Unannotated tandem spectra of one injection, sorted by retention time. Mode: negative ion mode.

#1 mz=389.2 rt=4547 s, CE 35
371.3 100
275.3 34
289.4 32
353.3 21
303.5 17
261.3 15
343.2 14
213.1 12
191.2 9
347.1 8
171.1 8
247.1 7
325.3 7
357.1 7
315.2 6
299.3 6
347.8 6
199.2 5
328.2 5
372.2 5
319.3 5
248.9 4

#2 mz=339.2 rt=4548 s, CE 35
321.3 100
183.0 33
323.4 19
295.3 9
184.1 4
291.2 4
322.2 3
293.2 3
197.0 3
170.0 3
225.2 3
339.5 3
257.1 2
215.9 2
294.2 2
268.4 2

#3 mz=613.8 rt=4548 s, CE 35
596.2 100
545.0 45
213.0 44
551.4 32
457.3 31
511.7 30
568.5 30
595.1 29
455.1 23
343.2 22
495.9 19
409.2 16
397.9 16
543.5 15
526.3 14
552.3 14
581.4 14
546.2 13
567.0 13
542.0 12
405.3 12
569.7 12

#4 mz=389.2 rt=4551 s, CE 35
371.3 100
275.2 47
261.3 44
303.4 33
289.4 23
353.3 20
233.3 17
372.3 15
247.2 13
347.1 11
343.3 11
187.2 9
311.2 9
219.3 9
277.2 8
201.1 6
373.2 6
317.4 6
345.2 5
362.2 5
308.9 5
255.3 4

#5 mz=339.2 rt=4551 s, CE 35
321.3 100
183.0 24
323.3 10
295.2 9
275.4 4
197.1 3
181.0 2

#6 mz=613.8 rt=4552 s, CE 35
595.3 100
569.4 80
325.2 52
596.1 42
567.2 41
578.1 36
568.3 34
532.4 32
551.4 28
577.0 27
548.1 18
523.2 17
584.1 16
524.2 13
403.0 12
605.8 10
467.8 9
280.1 9
439.1 8
497.5 8
213.1 8
589.7 7

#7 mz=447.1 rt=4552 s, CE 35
417.2 100
149.0 52
418.3 37
159.0 33
432.3 30
347.2 29
267.2 28
447.0 24
431.2 21
419.4 16
403.5 11
367.3 11
179.0 10
389.3 9
434.3 8
348.0 8
225.1 7
280.1 7
430.1 7
402.1 6
338.3 6
433.1 6

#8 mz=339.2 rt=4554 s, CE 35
321.2 100
183.0 23
323.3 10
184.0 5
322.1 4
275.2 4
295.2 4
293.0 4
169.8 3
311.1 3
198.9 3
339.4 3
291.3 3
277.3 2
303.4 2

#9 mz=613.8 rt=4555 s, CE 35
567.9 100
595.5 77
356.3 72
555.4 66
523.4 64
596.2 58
569.6 54
537.6 47
525.7 43
455.8 41
556.1 36
497.6 34
428.4 32
192.0 32
571.5 30
355.3 28
604.9 28
289.4 24
265.3 22
379.7 22
271.3 20
396.3 17

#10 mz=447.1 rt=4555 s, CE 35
417.2 100
149.0 67
418.3 58
347.3 51
429.8 45
432.2 42
431.3 42
159.0 25
179.0 18
267.4 16
404.0 14
210.9 12
401.9 11
348.4 11
367.3 10
433.3 8
400.7 7
338.1 6
240.9 6
390.5 6
406.1 5
359.3 5

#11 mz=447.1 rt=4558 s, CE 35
417.3 100
149.0 51
347.1 45
418.2 40
348.2 35
432.3 31
158.8 23
267.3 20
179.1 17
431.2 16
447.2 13
412.3 11
429.3 10
433.3 10
404.1 9
327.1 9
401.8 8
430.4 7
389.5 7
390.5 7
411.4 6
367.3 6

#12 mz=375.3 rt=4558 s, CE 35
357.3 100
359.1 37
343.4 26
313.2 21
317.1 17
339.4 13
315.8 10
259.2 8
328.9 7
305.1 7
341.1 7
356.2 7
358.1 6
333.2 5
283.5 5
331.4 4
297.2 4
348.0 3
210.8 3
345.4 3
353.2 2
253.5 2

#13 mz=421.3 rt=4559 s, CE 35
403.1 100
357.3 41
374.9 41
359.3 21
283.2 21
405.2 19
325.5 19
367.3 18
385.1 18
341.2 18
329.1 17
267.0 17
394.1 17
371.6 16
378.0 12
323.4 11
315.0 11
337.2 11
307.1 10
251.1 10
376.3 10
285.2 9

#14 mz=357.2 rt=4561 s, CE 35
341.4 100
343.2 7
325.5 4
313.1 4
340.4 4
342.5 2
323.2 2

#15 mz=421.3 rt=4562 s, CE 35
403.3 100
375.0 91
357.5 81
325.3 41
339.4 30
266.9 26
341.5 24
385.5 21
332.8 21
135.0 18
377.2 18
236.2 17
290.2 16
329.2 14
269.2 11
321.4 10
121.0 10
286.0 10
404.4 9
359.3 8
293.1 8
278.1 8

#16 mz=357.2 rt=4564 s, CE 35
339.3 100
341.3 14
323.3 7
313.3 6
311.1 4
257.2 4
285.2 3
297.1 3
271.1 3
187.0 2
215.2 2

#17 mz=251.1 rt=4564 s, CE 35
251.0 100
209.1 64
207.1 48
233.1 22
223.1 19
208.1 17
222.0 15
247.7 13
236.9 12
195.2 12
224.4 12
182.1 11
169.2 8
144.2 8
149.1 6
235.1 4
166.3 3

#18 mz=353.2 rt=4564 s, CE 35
335.3 100
337.1 12
259.3 8
311.2 6
309.2 4
307.1 4
317.2 3
279.3 3
283.1 3
281.5 3
183.1 2
297.3 2

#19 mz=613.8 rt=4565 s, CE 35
596.3 100
567.0 81
519.1 42
595.3 42
568.5 39
537.2 36
339.7 33
577.5 30
408.0 28
529.7 20
548.8 17
539.3 16
546.0 15
578.4 15
566.2 14
584.2 13
534.2 13
569.3 13
520.7 12
598.1 11
414.3 11
499.1 10

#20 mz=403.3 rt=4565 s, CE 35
385.4 100
357.3 51
359.2 32
285.0 17
339.3 17
369.4 15
356.4 14
275.4 11
383.5 11
332.0 9
346.1 9
331.2 8
318.3 8
269.1 7
367.2 6
246.5 5
205.2 5
233.2 4
304.9 4
377.7 3
150.9 3
386.1 3

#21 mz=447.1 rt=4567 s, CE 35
417.3 100
149.0 51
347.2 48
432.3 33
418.3 28
158.9 24
431.4 16
267.2 13
225.2 8
447.0 7
241.0 7
179.0 6
429.4 5
382.5 4
268.4 4
295.4 3
424.9 3
348.2 3
367.2 2
400.3 2
334.2 2

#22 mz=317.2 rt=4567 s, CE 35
299.2 100
301.2 3

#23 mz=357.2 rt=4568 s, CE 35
339.3 100
341.2 22
323.2 10
313.3 8
285.3 5
325.5 4
297.3 4
243.3 3
311.1 3
321.3 3
229.2 2
287.3 2
340.1 2

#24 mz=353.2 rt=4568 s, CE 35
335.4 100
337.3 23
334.8 17
259.3 15
309.3 13
317.0 8
336.4 4
315.0 3
285.3 3
271.2 3
157.0 2
199.1 2
267.2 2

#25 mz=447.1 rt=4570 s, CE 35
417.2 100
347.2 62
149.0 44
431.3 23
432.3 23
159.0 22
179.0 16
348.2 16
418.4 16
241.0 13
367.2 9
225.1 6
267.2 6
356.1 5
433.2 5
211.0 4
403.1 4
311.0 4
428.4 4
411.1 4
400.2 3
291.1 3

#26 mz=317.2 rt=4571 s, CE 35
299.2 100
301.4 5

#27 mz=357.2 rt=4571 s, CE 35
339.3 100
341.3 10
323.3 5
297.2 4
313.3 3
311.2 3
299.2 2
231.1 2

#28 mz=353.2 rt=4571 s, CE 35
335.3 100
337.1 16
259.3 12
309.1 7
317.4 5
283.5 3
307.2 3
237.0 3
183.1 2
296.8 2
338.4 2
295.2 2

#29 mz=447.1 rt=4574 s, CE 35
417.3 100
347.1 65
148.9 43
432.2 38
158.9 26
418.2 23
431.2 19
241.1 17
267.2 13
178.9 12
428.8 11
338.3 10
447.3 7
367.3 7
348.3 6
433.1 5
151.0 4
402.8 4
134.0 3
419.0 3
332.9 2
161.1 2

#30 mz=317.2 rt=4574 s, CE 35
299.2 100
301.3 3

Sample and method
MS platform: LTQ-FT (Thermo Fisher Scientific)
Sample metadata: blank or medium control
Data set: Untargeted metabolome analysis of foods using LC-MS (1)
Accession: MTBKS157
